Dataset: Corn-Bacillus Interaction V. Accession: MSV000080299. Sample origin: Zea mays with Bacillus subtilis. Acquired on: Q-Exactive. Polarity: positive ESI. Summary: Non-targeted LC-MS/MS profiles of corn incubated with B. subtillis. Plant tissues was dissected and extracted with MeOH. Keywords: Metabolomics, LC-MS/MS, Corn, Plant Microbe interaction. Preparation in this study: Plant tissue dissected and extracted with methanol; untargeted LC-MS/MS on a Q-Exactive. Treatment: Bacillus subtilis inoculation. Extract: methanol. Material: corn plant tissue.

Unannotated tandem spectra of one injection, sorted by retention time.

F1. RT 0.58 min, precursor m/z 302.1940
302.1947/100.0
202.1075/60.2
162.0784/18.9
102.0925/18.2
145.0504/12.1
237.9109/8.8
226.8965/7.4
86.0970/6.9
220.8867/4.7
256.8900/4.4
99.0459/4.0
142.0727/3.6

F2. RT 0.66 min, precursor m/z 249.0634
221.0699/100.0
177.0436/64.7
133.0172/44.4
232.9288/27.6
203.0623/26.6
84.9606/23.5
151.0298/19.3
226.9589/18.7
233.0111/17.4
203.9422/16.6
226.9248/14.9
195.0563/14.0
207.0266/13.8
208.9456/7.9
204.9351/7.0
115.0078/6.1
192.9132/6.0
224.9292/5.9
176.9401/5.3
222.0751/5.0
191.0719/4.8
210.9231/4.4
189.0178/4.0
159.0351/4.0
204.0645/3.9
238.8722/3.9
178.0492/3.6
158.9289/3.5

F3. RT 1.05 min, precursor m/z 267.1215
267.1202/100.0
244.8897/8.3
220.9088/7.6
136.0628/7.4
95.0861/6.7
84.9604/5.6
205.0889/5.3
203.0736/4.9
227.1264/4.8
227.0261/4.7
181.0881/4.4
133.0676/4.2
123.1178/3.9

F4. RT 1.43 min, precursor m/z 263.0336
240.0180/100.0
258.0283/95.8
213.0071/52.3
230.0342/36.9
231.0173/24.9
223.0982/18.1
259.0363/15.4
212.0262/14.2
241.0258/13.6
84.9603/11.9
232.0524/10.9
242.0434/10.9
194.9993/6.0
187.0774/5.3
245.1288/4.8
121.0295/4.5
196.0294/4.3
214.0411/4.3
217.0044/4.3
116.0541/4.2
238.0231/3.6
222.0100/3.6
242.0217/3.5
95.0864/3.5

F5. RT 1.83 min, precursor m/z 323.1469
307.1568/100.0
305.1393/47.8
121.0292/22.4
84.9606/21.1
305.1049/18.7
307.0865/18.3
193.1417/16.8
289.1123/15.7
261.1152/15.6
215.1105/14.8
250.9432/14.4
235.1344/14.2
151.0406/14.0
159.1174/13.6
187.0795/13.1

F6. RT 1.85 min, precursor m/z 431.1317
431.1310/100.0
175.0363/70.8
401.1258/12.0
140.0693/9.2
189.1993/6.3
336.0682/6.0
341.3897/5.8

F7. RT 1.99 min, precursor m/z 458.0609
254.0338/100.0
294.0281/98.8
312.0385/88.9
272.0441/84.6
270.0285/54.2
288.0384/18.2
98.9755/17.9
310.0236/17.2
282.0286/16.9
162.9919/16.7
84.9599/15.8
295.0310/15.3
292.0179/14.9
313.0423/14.7
219.0176/14.6
252.0222/13.3
255.0367/13.3
273.0478/12.9
140.0685/11.6
116.9860/11.3
226.0423/10.9
352.0410/10.4
158.9988/10.0
237.0317/9.7
328.0390/8.5
177.0096/8.5
146.9983/7.2
265.0275/7.0

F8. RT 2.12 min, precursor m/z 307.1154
307.1197/100.0
268.0131/38.4
209.9883/24.8
84.9599/18.8
250.0020/17.7
286.0233/15.6
181.9899/11.7
177.0544/10.9
255.9906/9.9
209.0029/9.5
239.9989/9.2
289.1464/8.4
224.0264/7.2
212.0035/6.8
227.0139/6.6
151.9813/6.2
221.9869/6.0
240.0186/3.6
258.0317/3.2
289.1126/3.0
291.1263/3.0
212.0250/2.9
242.0372/2.7
198.0093/2.7
102.9710/2.4
95.0502/2.3
237.9828/2.1
267.1236/2.0

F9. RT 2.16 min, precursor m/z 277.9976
84.9599/100.0
102.9704/23.3
149.0254/8.5
261.1155/8.4
120.9822/8.0
215.1097/7.1
221.0847/5.2
213.9259/5.1
233.1199/2.9
86.0971/2.9
157.1033/2.8
133.1027/2.7
173.0978/2.5
258.0305/2.5
97.0655/2.4
219.1039/2.4
81.0707/2.3
147.0821/2.3
161.0976/2.2
137.0620/2.2
189.0929/2.2
205.1256/2.2
187.1133/2.1
115.0768/2.1

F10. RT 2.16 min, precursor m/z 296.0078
84.9599/100.0
232.9285/66.1
250.9390/49.9
256.0198/47.2
296.0081/22.8
200.0330/20.5
102.9706/17.7
204.9365/12.9
274.0347/12.3
233.1212/11.6
279.1261/11.0
279.0902/10.4
261.1171/10.0
191.1096/9.3
278.0025/8.5
273.0682/8.4
95.0866/8.3
222.9472/8.2
214.9211/8.0
120.9816/7.9
173.0990/7.8
205.1251/7.4
219.1042/5.0
158.9301/4.9
186.9245/4.4
215.1099/4.4
123.0815/4.3
231.1047/4.1

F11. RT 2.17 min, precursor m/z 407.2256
407.2261/100.0
391.2169/2.5
275.1020/1.6
109.0659/1.6
140.0695/1.5
83.0565/1.3
107.0862/1.3
76.0852/1.3
78.0918/1.2

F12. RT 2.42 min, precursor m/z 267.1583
267.1563/100.0
99.0441/16.9
249.1479/12.4
231.1382/12.3
149.0962/11.2
191.1096/10.3
93.0699/9.7
95.0857/9.1
189.1275/8.6
121.1013/8.6
249.1117/8.0
133.1030/7.9
145.1030/7.9
205.1225/7.7
107.0856/7.5
81.0700/7.4
109.0650/7.2
251.1284/7.0
179.1066/7.0
105.0699/6.8
175.1123/6.8
221.1207/6.6
117.0925/6.6
147.1186/6.5
119.0869/6.5
135.0821/6.5
173.0982/6.5
233.1211/6.3

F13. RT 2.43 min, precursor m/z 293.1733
293.1769/100.0
203.1090/7.5
249.1159/6.8
233.1212/6.7
277.1113/6.6
95.0865/6.4
277.1469/6.4
137.0611/5.7
231.1033/5.2
123.0818/3.9
107.0862/3.8
189.0929/3.8
217.1253/3.8
161.0976/3.7
99.0450/3.7
157.1026/3.6
173.0973/3.5
191.1077/3.5
231.1405/3.5
145.1027/3.5
259.1350/3.4
109.0658/3.4
215.1102/3.4
275.1329/3.3
119.0870/3.1
187.1138/3.0
105.0708/2.9
207.1032/2.7

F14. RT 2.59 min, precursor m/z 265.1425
265.1456/100.0
149.0961/14.4
207.1013/14.0
249.1116/13.9
119.0854/13.5
249.1522/12.9
99.0450/12.3
247.1364/12.3
209.1202/12.0
219.1051/11.7
205.1257/11.5
219.1414/11.2
221.1201/11.1
135.0820/11.0
201.1304/11.0
159.1189/10.9
161.0984/10.7
133.1030/10.7
231.1414/10.6
175.1146/10.2
107.0867/10.1
173.0984/10.0
119.0505/10.0
105.0709/9.9
191.1091/9.5
121.1025/9.3
145.1032/8.8
247.0999/8.6

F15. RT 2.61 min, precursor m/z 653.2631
653.2629/100.0
549.2252/12.7
361.1520/7.0
431.1920/3.9
479.1775/3.4
140.0694/2.9
121.0299/2.2
205.0494/1.9
154.8800/1.8
181.0935/1.7

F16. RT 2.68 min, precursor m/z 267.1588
209.1174/100.0
267.1615/99.1
249.1479/44.2
251.1317/28.1
125.0598/26.7
149.0964/24.1
181.0497/23.5
191.1066/23.4
121.1026/19.7
231.1379/19.3
133.1014/17.7
205.1223/17.7
189.1280/17.6
123.0804/17.4
107.0866/17.1
99.0440/16.9
145.1014/16.7
119.0857/16.3
109.0650/15.9
167.1070/15.9
249.1121/15.8
203.1103/15.6
147.1168/15.5
93.0707/15.5
207.1411/14.3
135.0822/14.2
97.0656/13.9
95.0863/13.9

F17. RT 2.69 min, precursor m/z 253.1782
253.1774/100.0
219.1379/9.9
95.0856/9.0
173.1325/8.8
99.0441/8.3
107.0857/8.1
81.0701/6.7
237.1487/6.7
167.1456/6.4
93.0702/6.4
135.0806/6.2
121.0662/6.2
235.1332/5.7
133.1030/5.7
159.1170/5.5
97.0648/5.3
191.1462/5.2
121.1027/5.1
147.1188/5.0
135.1185/5.0
193.1250/5.0
119.0870/4.6
175.1145/4.5
123.0819/4.5
209.1206/4.3
125.0978/4.1
201.1302/4.1
177.1305/4.0

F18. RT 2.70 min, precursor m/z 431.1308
89.0601/100.0
133.0869/71.4
109.0659/62.3
395.0802/54.4
95.0496/52.7
140.0696/51.8
86.0969/50.8
177.0563/47.8
351.2210/47.1
107.0859/44.6
135.0814/43.9
177.1158/43.2
121.1025/42.4
99.0446/42.3
333.2102/40.4
165.0917/38.3
408.9958/37.5
279.1383/34.3
125.0976/33.6
389.0999/32.7
121.0657/32.5
180.9693/31.7
265.9886/31.7
181.0524/31.2
89.9216/27.7
85.9094/26.3

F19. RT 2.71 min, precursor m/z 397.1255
397.1248/100.0
103.0396/9.8
140.0697/9.6
123.0814/7.4
135.0818/7.1
95.0860/7.0
107.0863/6.8
119.0862/6.8
165.0930/6.7
379.1802/6.6
219.1394/6.6
327.1644/6.3
161.1341/6.3
99.0446/6.1
129.0562/6.1
137.0972/5.9
81.0706/5.7
253.1622/5.7
113.0605/5.6
345.1736/5.6
275.1320/5.5
147.0827/5.3
308.2951/5.2
212.7600/5.2
83.0501/5.2
145.1032/4.8
317.1431/4.7
121.0300/4.6

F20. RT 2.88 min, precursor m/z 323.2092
131.0704/100.0
103.0754/21.3
115.0754/21.2
137.0598/15.1
117.0912/6.2
132.0737/6.0
97.0658/4.7
307.1582/4.6
85.0658/3.6
305.1776/3.5
119.0870/3.4
133.1028/3.3
289.1473/3.1
305.1416/3.0
81.0707/3.0
109.0661/2.9
261.1520/2.8
173.0974/2.6
99.0812/2.5
307.1225/2.5
95.0856/2.3
287.1646/2.1

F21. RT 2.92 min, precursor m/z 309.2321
117.0912/100.0
99.0815/91.1
81.0708/83.5
293.1417/82.5
275.1327/80.6
109.0659/80.3
123.0819/77.0
93.0709/71.0
95.0866/70.4
105.0711/69.5
107.0866/68.9
293.1774/64.3
217.1256/61.2
85.0656/60.5
159.1194/60.2
119.0867/58.6
171.1191/57.6
99.0449/55.4
145.1029/55.1
161.0983/54.7
127.0769/54.1
185.1351/54.0
121.1019/51.1
247.1365/50.3
173.1339/50.0
109.1020/49.5
137.0609/47.6
219.1393/42.5

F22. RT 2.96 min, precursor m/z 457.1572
457.1553/100.0
232.0706/60.8
103.0390/23.6
234.0894/12.2
233.0787/11.1
102.0925/7.6
217.0485/3.7
185.1337/2.7
140.0698/2.6
137.0609/2.6
89.0603/2.5
135.0810/2.4
87.0448/2.4
107.0488/2.3
95.0861/2.2
165.0923/2.2
133.1021/2.1
93.0709/2.0
380.3110/2.0
378.3592/2.0
280.0431/2.0
367.7490/2.0
215.9638/1.9
123.0809/1.9
225.8004/1.8
305.1197/1.8

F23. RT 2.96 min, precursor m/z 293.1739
293.1771/100.0
95.0865/7.3
123.0818/6.9
121.1026/6.6
229.0786/6.2
119.0868/6.0
93.0710/6.0
275.1318/5.8
159.1193/5.7
135.0823/5.5
231.1421/5.5
203.1095/5.1
277.1475/5.1
175.1144/5.1
147.1181/5.1
247.1366/5.0
81.0707/4.9
229.1261/4.9
105.0711/4.9
217.1265/4.9
107.0865/4.7
275.1678/4.7
109.1021/4.1
123.1177/3.9
109.0654/3.8
149.0968/3.7
189.1291/2.8
133.1025/2.8

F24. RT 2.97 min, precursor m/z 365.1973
365.1939/100.0
347.1888/2.3
303.1617/1.9
107.0863/1.5
136.0769/1.0
101.0606/1.0
119.0864/1.0
135.0816/0.9
349.1681/0.9
149.0974/0.9
165.0564/0.8
165.0923/0.8
99.0445/0.8
81.0704/0.8
163.0766/0.8
85.0654/0.8
227.1454/0.8
269.1568/0.8
229.1253/0.7
301.1452/0.7
175.1138/0.7
105.0702/0.7
301.1827/0.7
90.9771/0.7
321.1728/0.7
109.1022/0.7
147.0820/0.7
205.0874/0.7

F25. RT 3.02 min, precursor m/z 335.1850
335.1883/100.0
317.1794/14.2
119.0870/13.1
95.0866/11.5
319.1586/9.6
109.0655/8.5
135.0816/7.8
317.1455/6.9
289.1469/6.5
231.1411/6.5
133.1024/6.4
213.1305/6.3
81.0707/6.0
291.1627/5.9
301.1463/5.9
273.1516/5.7
107.0867/5.6
93.0707/5.6
215.1100/5.4
131.0870/5.3
121.1024/5.3
319.1933/4.9
299.1317/4.8
229.1252/4.8
299.1658/4.7
111.0820/4.6
123.0817/4.6
151.0766/4.5

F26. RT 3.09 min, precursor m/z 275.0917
151.0391/100.0
275.0955/23.7
152.0424/11.2
210.9506/6.2
95.0865/3.1
133.1025/3.0
230.9615/3.0
84.9606/2.9
232.9298/2.5
259.1365/2.5
159.1181/2.2
229.1237/2.2

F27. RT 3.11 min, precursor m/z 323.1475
323.1516/100.0
115.0767/15.6
307.1571/14.5
305.1783/14.2
81.0707/13.5
95.0863/11.3
109.0654/10.5
149.0969/10.1
93.0704/7.9
119.0866/7.6
135.0816/7.6
289.1824/7.5
261.1516/7.1
121.1025/6.9
95.0500/6.8
307.1926/6.7
163.0767/6.5
133.1026/6.5
289.1483/6.5
305.1425/6.4
147.0816/6.4
107.0863/6.2
157.1029/6.2
229.1254/6.2
137.0971/6.0
113.0606/6.0
99.0448/5.7
159.1185/5.7

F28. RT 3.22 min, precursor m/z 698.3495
698.3477/100.0
396.1638/20.9
276.1116/2.9
442.4964/2.9
201.0942/2.8
267.9120/2.5
173.1857/2.5
317.1546/2.4
79.8789/2.2
133.1745/2.2

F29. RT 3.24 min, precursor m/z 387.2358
387.2357/100.0
150.0777/0.9

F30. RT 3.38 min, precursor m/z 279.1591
279.1613/100.0
261.1524/29.1
95.0865/27.0
263.1319/26.5
203.1094/25.7
233.1577/25.1
133.1031/23.5
149.0254/22.8
145.1032/21.9
109.1023/21.6
217.1253/20.9
119.0868/20.4
107.0866/19.8
234.9664/19.7
173.1351/19.3
193.1248/19.3
109.0660/18.7
161.1349/18.5
105.0706/17.1
121.1020/15.9
80.9486/15.8
81.0704/14.0
221.1189/13.6
216.9533/11.0
159.1183/10.9
235.1353/10.2
99.0449/10.0
165.0559/9.8

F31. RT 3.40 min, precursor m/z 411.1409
95.0860/100.0
86.0972/99.0
319.1978/91.9
137.0608/87.6
131.0719/81.1
133.1021/78.2
109.1020/74.8
371.1862/73.1
337.2085/71.9
81.0706/66.3
349.2054/65.5
137.0978/61.9
151.0409/61.2
145.1019/60.9
231.1035/58.5
109.0655/58.3
187.1138/57.0
189.1298/56.5
115.0759/56.2
121.1021/55.0
97.0653/54.5
83.0498/52.2
147.1179/50.6
91.9236/50.5
91.9288/50.5
107.0863/48.5
232.9309/47.8
214.9902/46.3

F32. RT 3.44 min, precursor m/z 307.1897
307.1928/100.0
145.1031/25.0
95.0865/24.9
107.0867/21.1
291.1992/21.1
121.1026/20.5
109.0662/19.3
291.1630/19.1
123.0817/18.4
273.1883/18.4
109.1024/18.3
149.0980/17.5
289.1819/16.2
245.1557/15.9
81.0703/14.3
261.1510/13.6
231.1402/13.2
161.0975/10.0
83.0500/9.7
273.1529/9.7
133.1023/9.5
119.0865/9.4
105.0707/9.2
135.0815/8.9
163.1135/8.8
271.1717/8.7
175.1133/8.7
173.0979/8.5

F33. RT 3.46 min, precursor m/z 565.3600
565.3575/100.0
184.0765/10.5
140.0690/3.3
137.0609/3.0
484.9217/2.7
151.0401/2.7
463.9082/2.2
427.9055/2.1
207.1808/2.1
141.0242/1.9
190.9910/1.8
81.0703/1.7
121.1030/1.6

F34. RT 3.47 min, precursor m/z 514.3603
133.0860/100.0
89.0598/50.4
191.1307/17.5
115.0753/10.9
140.0697/6.0
134.0905/5.3
87.0447/3.4
103.0763/3.2
97.0656/3.2
447.3520/2.8
103.0399/2.8
249.1730/2.8
93.0706/2.5
163.0774/2.4
107.0709/2.4
185.0974/2.2
113.0604/2.0

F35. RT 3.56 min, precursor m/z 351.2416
101.0598/100.0
229.0496/18.1
102.0631/6.2
321.0753/4.0
335.0903/2.7
309.1108/2.5
230.1402/2.2
277.0851/2.1

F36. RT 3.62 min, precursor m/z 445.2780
445.2773/100.0
107.0868/0.8

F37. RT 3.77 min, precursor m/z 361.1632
361.1624/100.0
163.0773/6.0
81.0707/5.5
343.1946/5.5
121.1020/4.7
149.0243/4.6
95.0860/3.5
89.0604/3.2
99.0449/3.0
345.1738/3.0
145.1026/3.0
345.2101/2.8
133.1024/2.7
147.1179/2.5
123.1178/2.5
137.0610/2.5
93.0707/2.5
107.0863/2.4
119.0867/2.3
151.0405/2.3
97.0654/2.3
109.1021/2.3
123.0814/2.3
125.0611/2.2
303.1628/2.2
159.0814/2.2
291.1975/2.1
161.0971/2.1

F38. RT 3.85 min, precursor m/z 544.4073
103.0768/100.0
161.1200/38.1
117.0927/20.2
101.0612/9.7
447.3571/8.2
219.1634/8.1
175.1357/6.6
104.0803/6.1
115.0770/4.0
162.1229/3.9
140.0700/3.7
137.0615/2.2

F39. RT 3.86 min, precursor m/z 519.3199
519.3152/100.0
447.2928/75.9
448.2966/21.6
137.0599/13.0
151.0390/6.0
107.0867/4.3
449.3073/4.0
379.1619/3.8
133.1028/3.2
447.2353/3.2
121.1021/2.5
147.0454/1.9
89.0606/1.8
175.0772/1.6
173.1346/1.6

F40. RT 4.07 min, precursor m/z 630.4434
133.0860/100.0
89.0597/60.9
115.0753/42.8
191.1309/14.1
97.0659/10.7
140.0699/10.0
134.0907/7.6
87.0447/4.0
173.1187/3.6
137.0610/3.5
113.0600/2.9
103.0760/2.8
121.0300/2.2
117.0919/2.1
539.7112/2.1
102.0690/2.1
90.0637/2.1
103.0400/2.1

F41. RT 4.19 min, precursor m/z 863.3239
137.0597/100.0
333.1128/43.8
219.1020/33.7
151.0412/30.8
147.0461/20.8
315.1042/8.9
289.0894/7.7
201.0935/7.3
138.0648/7.1
189.0926/6.7
175.0772/6.6
177.0568/6.3
326.1166/6.0
291.1049/5.7
151.0768/5.5
301.0879/5.4
131.0504/5.3
331.0997/5.1
707.7271/5.0
220.1085/4.7
486.3425/4.6
369.8049/4.5
187.0773/4.5
163.0762/4.4
437.9525/3.9
117.0983/3.4

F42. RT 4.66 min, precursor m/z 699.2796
137.0618/100.0
151.0415/37.3
147.0464/21.9
699.2751/20.9
175.0783/16.1
219.1051/13.8
163.0778/11.8
205.0902/11.0
189.0943/11.0
131.0511/10.9
89.0609/10.2
151.0774/9.8
161.0612/6.3
133.0877/5.4
117.0922/5.4
103.0400/5.4
177.0566/5.1
519.2062/4.7
153.0554/4.2
187.0774/4.2
371.1518/4.1
267.1034/4.0
189.0572/4.0
102.0690/3.9
323.1298/3.7
487.1843/3.7
138.0648/3.6
140.0695/3.5

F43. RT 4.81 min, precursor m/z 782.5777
184.0734/100.0
437.1933/16.8
86.0965/12.1
124.9998/6.1
185.0770/6.0
438.1978/5.5

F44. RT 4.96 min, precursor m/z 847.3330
137.0598/100.0
151.0392/75.1
487.1754/39.0
847.3320/20.7
131.0493/19.1
219.1016/18.3
159.0441/17.4
189.0911/14.9
177.0546/14.2
488.1780/14.1
310.1190/13.4
161.0598/12.4
163.0778/10.3
147.0442/10.0
309.1117/8.7
201.0910/8.4
175.0756/8.0
311.1262/7.9
329.1398/7.9
138.0633/7.3
153.0567/7.2
205.0871/7.1
152.0427/6.9
151.0753/6.8
317.1176/6.8
277.0847/5.9
447.3468/5.4
145.0648/5.3

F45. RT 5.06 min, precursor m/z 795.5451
795.5449/100.0

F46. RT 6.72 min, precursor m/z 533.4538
533.4542/100.0
253.1813/1.5
105.0016/0.7
